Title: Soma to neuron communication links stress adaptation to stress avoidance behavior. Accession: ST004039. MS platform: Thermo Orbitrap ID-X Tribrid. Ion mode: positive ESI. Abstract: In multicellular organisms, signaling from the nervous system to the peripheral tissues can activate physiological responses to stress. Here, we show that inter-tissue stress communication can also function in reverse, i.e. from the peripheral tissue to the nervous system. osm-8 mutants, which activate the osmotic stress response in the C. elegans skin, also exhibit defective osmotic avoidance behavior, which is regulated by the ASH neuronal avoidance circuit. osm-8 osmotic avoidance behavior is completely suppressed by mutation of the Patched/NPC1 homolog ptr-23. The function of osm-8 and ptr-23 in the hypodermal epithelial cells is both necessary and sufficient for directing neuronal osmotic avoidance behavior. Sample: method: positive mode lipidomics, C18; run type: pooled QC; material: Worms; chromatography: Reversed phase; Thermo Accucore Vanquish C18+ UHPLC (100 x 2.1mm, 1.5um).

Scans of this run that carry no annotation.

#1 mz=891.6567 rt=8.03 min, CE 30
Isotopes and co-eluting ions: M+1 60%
picco 145.0788 int. 35, picco 147.3851 int. 46, picco 184.0735 int. 100, picco 443.7720 int. 45

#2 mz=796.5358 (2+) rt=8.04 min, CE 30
picco 184.0529 int. 3, picco 184.0731 int. 100, picco 236.2244 int. 4, picco 313.2726 int. 5, picco 422.0644 int. 4, picco 524.3127 int. 12, picco 605.4590 int. 12, picco 643.4691 int. 10, picco 729.4441 int. 7, picco 788.5164 int. 7, picco 1473.8591 int. 5

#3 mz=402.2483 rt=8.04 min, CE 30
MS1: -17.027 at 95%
picco 96.9498 int. 86, picco 205.9075 int. 100, picco 224.0430 int. 99, picco 225.8764 int. 94, picco 314.8845 int. 83, picco 392.9823 int. 99

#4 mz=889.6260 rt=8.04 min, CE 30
picco 184.0741 int. 100, picco 275.8235 int. 24, picco 344.6888 int. 22, picco 480.5116 int. 23, picco 575.9067 int. 25

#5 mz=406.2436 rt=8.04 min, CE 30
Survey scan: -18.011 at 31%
picco 59.8367 int. 92, picco 65.6818 int. 100, picco 89.0277 int. 92, picco 102.6907 int. 90, picco 173.4375 int. 91, picco 240.4014 int. 88

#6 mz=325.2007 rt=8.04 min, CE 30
picco 56.0246 int. 96, picco 145.9493 int. 93, picco 178.0360 int. 100, picco 184.9567 int. 77

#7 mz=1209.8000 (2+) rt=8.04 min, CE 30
picco 605.4604 int. 31, picco 643.4697 int. 100, picco 644.4774 int. 37, picco 729.4400 int. 35, picco 767.4732 int. 39, picco 768.4718 int. 26, picco 788.5200 int. 38, picco 789.5256 int. 23, picco 826.5378 int. 68, picco 827.5459 int. 31, picco 897.8755 int. 19, picco 1532.7882 int. 21

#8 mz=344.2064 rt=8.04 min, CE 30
picco 77.0490 int. 90, picco 90.9093 int. 81, picco 182.8268 int. 100, picco 269.8942 int. 74

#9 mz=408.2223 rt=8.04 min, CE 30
picco 87.0674 int. 71, picco 98.9096 int. 66, picco 181.0318 int. 68, picco 182.0150 int. 74, picco 187.2250 int. 100

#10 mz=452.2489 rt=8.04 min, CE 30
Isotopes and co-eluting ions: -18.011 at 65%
picco 81.9858 int. 75, picco 203.2104 int. 90, picco 239.1502 int. 100, picco 247.1343 int. 71, picco 342.6568 int. 93

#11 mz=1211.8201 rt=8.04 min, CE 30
picco 170.0259 int. 21, picco 174.2177 int. 24, picco 184.0737 int. 100, picco 510.6501 int. 24, picco 1149.9790 int. 22

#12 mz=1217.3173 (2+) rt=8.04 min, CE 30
picco 184.0733 int. 100, picco 246.5608 int. 16, picco 524.3102 int. 28, picco 644.4805 int. 20, picco 1042.5997 int. 16, picco 1462.9243 int. 18

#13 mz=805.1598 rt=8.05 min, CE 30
picco 86.0963 int. 3, picco 184.0733 int. 100, picco 185.0765 int. 5

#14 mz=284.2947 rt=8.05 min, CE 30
picco 169.5764 int. 34, picco 284.2950 int. 100

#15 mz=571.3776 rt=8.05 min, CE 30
picco 89.0601 int. 100, picco 130.1869 int. 72, picco 133.0878 int. 76, picco 296.8352 int. 94

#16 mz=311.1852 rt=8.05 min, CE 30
picco 103.8929 int. 80, picco 123.8673 int. 80, picco 244.2227 int. 87, picco 283.9397 int. 100

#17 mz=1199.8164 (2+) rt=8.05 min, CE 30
picco 184.0731 int. 100, picco 185.0763 int. 11, picco 239.7054 int. 8, picco 322.1837 int. 9, picco 342.9576 int. 9, picco 348.1003 int. 9, picco 502.3265 int. 12, picco 524.3161 int. 20, picco 548.0393 int. 11, picco 587.1219 int. 9, picco 605.4539 int. 9, picco 643.4656 int. 11, picco 644.4739 int. 12, picco 826.5422 int. 14, picco 828.5599 int. 9, picco 863.4698 int. 9, picco 1316.8339 int. 10, picco 1382.8619 int. 10

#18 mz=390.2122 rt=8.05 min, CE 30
picco 92.7625 int. 19, picco 132.5679 int. 14, picco 149.0226 int. 100, picco 150.1784 int. 15, picco 194.6049 int. 19

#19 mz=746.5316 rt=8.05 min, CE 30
picco 89.0597 int. 99, picco 217.8571 int. 78, picco 348.0770 int. 78, picco 474.1628 int. 76, picco 630.5168 int. 100

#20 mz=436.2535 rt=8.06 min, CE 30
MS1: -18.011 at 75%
picco 60.2691 int. 93, picco 73.4056 int. 84, picco 79.6386 int. 91, picco 126.6332 int. 99, picco 191.8849 int. 83, picco 212.2314 int. 100

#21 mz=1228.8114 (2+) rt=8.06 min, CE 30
picco 281.0214 int. 26, picco 419.9875 int. 27, picco 643.4704 int. 100, picco 644.4694 int. 42, picco 682.2305 int. 30, picco 767.4662 int. 58, picco 768.4532 int. 33, picco 826.5410 int. 82, picco 1179.3959 int. 31, picco 1283.8331 int. 27, picco 2149.3027 int. 29

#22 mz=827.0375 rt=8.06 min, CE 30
picco 95.0853 int. 3, picco 146.9817 int. 68, picco 184.0733 int. 12, picco 337.2742 int. 6, picco 487.2198 int. 4, picco 621.4880 int. 8, picco 622.4921 int. 4, picco 643.4694 int. 100, picco 644.4726 int. 47, picco 767.4615 int. 25, picco 768.4649 int. 11

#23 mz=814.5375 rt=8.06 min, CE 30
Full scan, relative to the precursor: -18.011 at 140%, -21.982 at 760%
picco 86.0964 int. 19, picco 146.9822 int. 6, picco 184.0730 int. 100, picco 300.9638 int. 6, picco 430.2719 int. 5, picco 464.3169 int. 8, picco 502.3259 int. 7, picco 524.3173 int. 18, picco 631.4807 int. 6

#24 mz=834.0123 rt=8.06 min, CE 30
picco 184.0732 int. 100, picco 185.0765 int. 32, picco 186.0776 int. 20

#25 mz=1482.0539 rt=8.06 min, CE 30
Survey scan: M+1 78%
picco 184.0732 int. 100, picco 185.0773 int. 5

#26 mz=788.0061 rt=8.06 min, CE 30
picco 86.0963 int. 20, picco 123.1170 int. 4, picco 146.9817 int. 50, picco 184.0730 int. 15, picco 202.1077 int. 3, picco 299.2583 int. 7, picco 487.2224 int. 3, picco 583.4701 int. 10, picco 605.4540 int. 100, picco 729.4467 int. 33

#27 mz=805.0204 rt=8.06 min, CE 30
picco 86.0963 int. 3, picco 184.0734 int. 100, picco 185.0767 int. 4

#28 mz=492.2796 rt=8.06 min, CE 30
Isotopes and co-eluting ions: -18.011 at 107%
picco 98.2938 int. 94, picco 172.6273 int. 100, picco 193.6939 int. 90, picco 451.5654 int. 88

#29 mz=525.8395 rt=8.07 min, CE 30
picco 57.5406 int. 38, picco 63.2790 int. 37, picco 89.0598 int. 89, picco 106.2795 int. 37, picco 133.0861 int. 100, picco 149.0191 int. 31, picco 269.6887 int. 39

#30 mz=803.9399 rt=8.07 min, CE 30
picco 184.0733 int. 100
